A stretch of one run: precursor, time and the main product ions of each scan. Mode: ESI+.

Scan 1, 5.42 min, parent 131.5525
126.998   19
122.019   999
120.024   28
104.009   47
99.004   549
97.008   117
86.097   819
80.993   52
78.998   49
69.070   46
60.987   24

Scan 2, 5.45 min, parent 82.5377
70.360   972
70.356   375
56.965   249
55.055   999

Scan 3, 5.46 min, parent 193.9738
176.070   14
170.958   29
152.947   34
135.044   999
107.049   175
58.066   284
57.071   34
56.965   52

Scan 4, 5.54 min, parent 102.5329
88.023   183
79.018   493
70.013   114
58.899   12
56.965   999

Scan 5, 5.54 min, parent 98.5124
81.070   12
70.066   26
57.046   22
56.965   999
56.050   11

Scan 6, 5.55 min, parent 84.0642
67.055   38
56.050   999

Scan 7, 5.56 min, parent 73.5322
70.555   368
64.388   69
62.305   66
57.034   312
56.058   125
56.050   999
52.473   73

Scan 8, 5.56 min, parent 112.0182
112.019   66
98.007   748
89.002   999
86.018   359
77.013   739
68.008   407
58.088   64
56.965   479

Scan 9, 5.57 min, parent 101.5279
97.992   13
88.023   152
79.018   511
70.013   172
61.008   14
59.061   27
56.965   999

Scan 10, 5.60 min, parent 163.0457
163.046   601
140.030   999
139.982   165
138.034   77
122.019   64
116.966   89
105.034   52
84.960   53
80.946   45
76.928   14

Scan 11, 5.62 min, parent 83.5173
71.781   551
71.777   387
59.549   375
59.533   377
56.050   999
56.046   335
53.783   351

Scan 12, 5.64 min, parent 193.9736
189.043   39
185.049   27
176.070   25
170.957   29
152.947   25
135.044   999
107.049   178
79.018   19
71.086   25
58.066   285
57.070   44
56.965   51

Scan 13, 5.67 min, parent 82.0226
76.516   92
72.599   57
67.511   118
64.160   49
56.965   999

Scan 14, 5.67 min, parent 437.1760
437.175   999
360.136   287
359.129   33
283.097   130

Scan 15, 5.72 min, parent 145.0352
145.035   178
140.029   26
122.019   999
121.966   99
120.024   23
104.009   35
103.955   16
99.004   12
97.008   110
84.960   23
78.997   61
62.930   41
60.987   37

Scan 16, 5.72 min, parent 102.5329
88.024   218
79.018   425
70.013   121
56.965   999

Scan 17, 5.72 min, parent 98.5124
81.070   14
70.066   37
56.965   999

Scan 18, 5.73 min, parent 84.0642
69.058   25
67.055   34
56.050   999
55.055   33

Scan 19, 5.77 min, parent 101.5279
97.992   15
88.023   153
79.018   489
70.013   152
61.008   13
59.061   33
56.965   999

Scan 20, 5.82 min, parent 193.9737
176.070   22
170.957   25
152.947   31
135.044   999
107.049   196
58.066   252

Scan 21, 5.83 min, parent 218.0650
215.023   107
197.012   352
195.049   21
194.944   16
179.001   76
163.028   47
160.991   12
135.117   27
119.001   23
107.086   14
106.037   35
105.034   999
95.049   79
77.039   17
56.965   139
53.039   35

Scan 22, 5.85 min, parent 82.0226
76.515   54
72.966   44
67.510   104
56.965   999

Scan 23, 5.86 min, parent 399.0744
399.074   999
389.090   16
371.080   209
317.159   44
290.069   13
267.054   114
238.037   17
223.027   13
220.027   123
215.022   241
202.018   22
197.012   884
179.001   169
160.992   11
149.059   680
119.002   11
105.034   717
95.049   37
84.960   110
70.987   20
56.965   214
53.039   13

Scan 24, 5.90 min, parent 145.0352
145.035   201
140.030   28
122.019   999
121.966   121
120.023   17
104.009   38
103.956   17
99.003   11
97.008   122
84.960   23
78.997   60
62.930   51
60.987   36

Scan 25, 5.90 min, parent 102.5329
100.033   13
91.106   13
91.028   11
88.023   191
79.018   379
70.013   113
68.012   11
58.961   12
56.965   999

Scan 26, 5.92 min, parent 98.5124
81.070   10
70.066   41
57.046   18
56.965   999

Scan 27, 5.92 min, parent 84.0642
67.055   27
56.050   999

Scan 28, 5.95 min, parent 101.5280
97.992   17
88.023   169
79.018   509
70.013   165
61.008   12
59.061   34
56.965   999

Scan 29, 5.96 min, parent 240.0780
220.028   36
217.062   25
215.022   70
208.056   133
202.017   15
199.051   21
198.015   13
197.012   303
186.044   10
179.001   78
163.027   61
160.990   14
119.002   24
106.037   38
105.034   999
100.991   12
95.049   95
84.960   13
77.039   12
56.965   110
53.039   35

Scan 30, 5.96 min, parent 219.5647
215.022   69
208.057   14
202.018   11
198.015   20
197.012   256
181.038   11
179.001   76
163.027   70
160.991   12
119.002   18
106.037   54
105.034   999
100.991   14
95.049   108
84.960   11
77.039   20
56.965   140
53.039   46

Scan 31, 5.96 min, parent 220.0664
215.022   84
202.018   14
201.005   22
198.015   28
197.012   282
186.044   15
181.038   14
179.001   66
163.027   68
160.990   13
119.002   26
106.037   92
105.034   999
100.991   13
96.053   10
95.049   121
77.039   11
56.965   137
53.039   52
51.024   10

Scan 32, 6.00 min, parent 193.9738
176.071   30
170.958   38
152.947   31
149.060   15
135.044   999
130.017   12
107.049   184
58.066   247
57.071   11
56.965   16

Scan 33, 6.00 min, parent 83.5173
79.618   198
73.049   238
64.453   187
62.159   202
56.734   210
56.050   999

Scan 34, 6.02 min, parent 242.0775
228.067   525
219.061   318
129.921   55
105.034   190
103.075   48
102.970   52
84.960   999
73.086   51
57.071   47
56.966   107

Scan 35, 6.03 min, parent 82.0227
70.509   90
70.506   195
67.510   113
61.125   50
56.965   999

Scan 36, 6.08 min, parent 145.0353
145.035   215
140.030   26
122.019   999
121.966   145
120.024   25
104.009   34
103.956   19
97.008   109
84.960   16
80.993   11
78.997   63
62.930   63
60.987   41

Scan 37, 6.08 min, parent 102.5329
88.023   264
79.018   408
70.013   80
56.965   999

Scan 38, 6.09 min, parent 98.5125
81.045   12
70.066   43
57.045   31
56.965   999

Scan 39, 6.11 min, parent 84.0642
57.071   26
56.050   999

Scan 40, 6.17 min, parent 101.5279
97.992   15
88.023   163
79.018   489
70.013   163
61.008   13
59.061   43
56.965   999

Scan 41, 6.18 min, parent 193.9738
176.071   23
170.957   28
152.947   10
135.044   999
107.049   166
58.066   252

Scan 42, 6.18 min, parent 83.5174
79.473   263
72.180   343
62.220   264
61.396   250
56.385   210
56.050   999

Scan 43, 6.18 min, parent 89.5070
72.081   999
72.045   102
70.066   44
61.029   136

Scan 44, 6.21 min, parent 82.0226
79.018   73
71.186   88
71.183   105
64.690   52
63.230   55
56.965   999

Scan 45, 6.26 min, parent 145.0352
145.035   221
140.030   33
122.019   999
121.966   179
120.024   22
104.009   41
103.956   25
97.008   129
84.960   33
78.998   56
62.930   80
60.987   36

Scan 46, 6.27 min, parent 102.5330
88.024   236
79.018   445
70.013   101
56.965   999

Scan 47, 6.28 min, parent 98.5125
81.071   11
81.045   11
70.066   18
57.045   36
56.965   999

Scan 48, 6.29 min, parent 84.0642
79.904   24
71.063   89
71.059   32
67.055   42
57.983   25
56.050   999
55.071   23

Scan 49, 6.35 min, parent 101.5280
97.992   17
88.023   165
79.018   486
70.013   159
61.008   14
59.061   49
56.965   999

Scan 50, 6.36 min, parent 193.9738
176.071   28
170.958   28
152.947   21
135.044   999
107.049   196
58.066   256

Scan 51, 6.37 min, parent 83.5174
69.555   168
65.186   172
58.054   171
56.050   999
51.185   165

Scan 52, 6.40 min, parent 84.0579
84.056   997
67.055   39
56.050   999

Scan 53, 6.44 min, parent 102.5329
88.024   237
79.018   432
77.017   21
76.920   21
70.990   71
70.013   102
56.965   999

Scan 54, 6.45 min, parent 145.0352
145.035   221
140.030   28
122.019   999
121.966   215
120.024   23
104.008   35
103.956   36
97.008   148
84.960   30
78.998   51
62.930   103
60.987   37

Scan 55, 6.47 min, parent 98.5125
81.070   16
81.045   17
71.050   12
70.066   39
57.045   42
56.965   999

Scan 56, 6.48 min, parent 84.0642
67.055   35
56.050   999

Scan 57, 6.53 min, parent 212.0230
212.023   190
207.018   304
189.007   544
188.962   22
178.977   23
170.995   27
158.012   150
153.007   21
147.989   121
142.853   17
140.002   192
134.996   423
129.979   78
116.986   763
106.963   73
98.976   999
88.953   465
84.960   127
56.965   85

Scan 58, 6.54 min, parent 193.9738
193.973   12
176.071   25
170.958   22
152.947   21
135.044   999
107.086   10
107.049   165
58.066   231
56.966   27

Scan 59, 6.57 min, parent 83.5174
56.050   999
55.055   243
51.596   193
51.593   216

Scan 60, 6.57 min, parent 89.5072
72.081   999
72.045   64
61.029   161
55.066   25

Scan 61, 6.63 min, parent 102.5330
88.023   208
83.990   14
79.018   431
70.937   57
70.013   120
57.986   15
56.965   999

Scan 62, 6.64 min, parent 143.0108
140.030   30
122.019   999
121.966   318
120.024   11
104.009   37
103.955   40
97.008   131
84.960   28
78.997   62
70.014   40
62.930   123
60.987   36

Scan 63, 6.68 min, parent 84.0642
67.054   26
56.050   999

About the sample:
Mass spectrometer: Q Exactive Plus
Sample: setting: city: Binger; extract: methanol/dichloromethane/ethyl acetate/acetonitrile 1:1:1:1; method: C18 reverse phase, positive mode, Q Exactive Plus; material: backyard soil; state: OK
Dataset: Universtiy of Oklahoma USA soils 2019
Keywords: soil, citizen science
Repository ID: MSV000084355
